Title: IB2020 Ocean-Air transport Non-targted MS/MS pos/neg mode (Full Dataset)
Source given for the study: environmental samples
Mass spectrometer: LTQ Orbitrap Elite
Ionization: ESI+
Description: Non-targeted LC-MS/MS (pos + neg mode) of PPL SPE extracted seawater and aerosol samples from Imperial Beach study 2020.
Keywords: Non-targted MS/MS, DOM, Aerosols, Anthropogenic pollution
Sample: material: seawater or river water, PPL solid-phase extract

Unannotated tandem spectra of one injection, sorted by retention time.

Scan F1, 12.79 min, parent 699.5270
• mz[699.525]=100
• mz[499.345]=1

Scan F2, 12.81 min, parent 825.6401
• mz[526.375]=100
• mz[525.372]=66
• mz[527.380]=25
• mz[575.682]=2

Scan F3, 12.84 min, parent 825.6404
• mz[825.630]=100
• mz[525.372]=71
• mz[526.375]=23
• mz[527.380]=2
• mz[792.572]=2

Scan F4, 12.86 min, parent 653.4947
• mz[653.491]=100

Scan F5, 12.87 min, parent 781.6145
• mz[781.607]=100
• mz[481.346]=94
• mz[555.398]=16
• mz[482.350]=12
• mz[553.197]=3
• mz[227.199]=2
• mz[297.202]=2

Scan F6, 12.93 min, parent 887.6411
• mz[887.636]=100
• mz[687.443]=3
• mz[688.456]=3
• mz[796.151]=2
• mz[78.027]=2
• mz[881.826]=2
• mz[414.027]=2
• mz[335.348]=2
• mz[632.021]=2
• mz[119.883]=2
• mz[625.859]=2
• mz[97.074]=2
• mz[83.983]=2
• mz[498.136]=2
• mz[79.032]=2

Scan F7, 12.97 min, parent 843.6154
• mz[843.610]=100
• mz[644.441]=2
• mz[75.934]=1
• mz[683.274]=1
• mz[124.837]=1
• mz[616.406]=1
• mz[211.786]=1
• mz[446.735]=1
• mz[607.407]=1
• mz[118.126]=1
• mz[507.417]=1
• mz[306.950]=1
• mz[82.117]=1
• mz[110.935]=1
• mz[113.020]=1
• mz[68.931]=1
• mz[192.767]=1
• mz[412.911]=1

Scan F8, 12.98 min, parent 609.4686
• mz[609.466]=100

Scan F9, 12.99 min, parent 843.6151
• mz[843.612]=100
• mz[576.692]=4
• mz[59.972]=3
• mz[82.952]=3
• mz[323.748]=3
• mz[206.936]=3
• mz[216.073]=3
• mz[714.305]=3
• mz[244.126]=3
• mz[711.135]=3
• mz[647.911]=3
• mz[217.877]=3
• mz[195.910]=3
• mz[60.986]=3
• mz[113.864]=3
• mz[80.951]=3
• mz[62.905]=3
• mz[50.990]=3

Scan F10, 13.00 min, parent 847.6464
• mz[847.640]=100
• mz[664.428]=1

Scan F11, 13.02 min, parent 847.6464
• mz[847.642]=100
• mz[846.616]=7
• mz[847.843]=3

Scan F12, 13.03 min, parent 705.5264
• mz[705.523]=100
• mz[453.216]=37
• mz[327.076]=28
• mz[580.359]=24
• mz[454.219]=23
• mz[579.356]=22
• mz[328.080]=10
• mz[71.084]=5
• mz[85.100]=5
• mz[581.365]=1
• mz[57.069]=1
• mz[455.221]=1
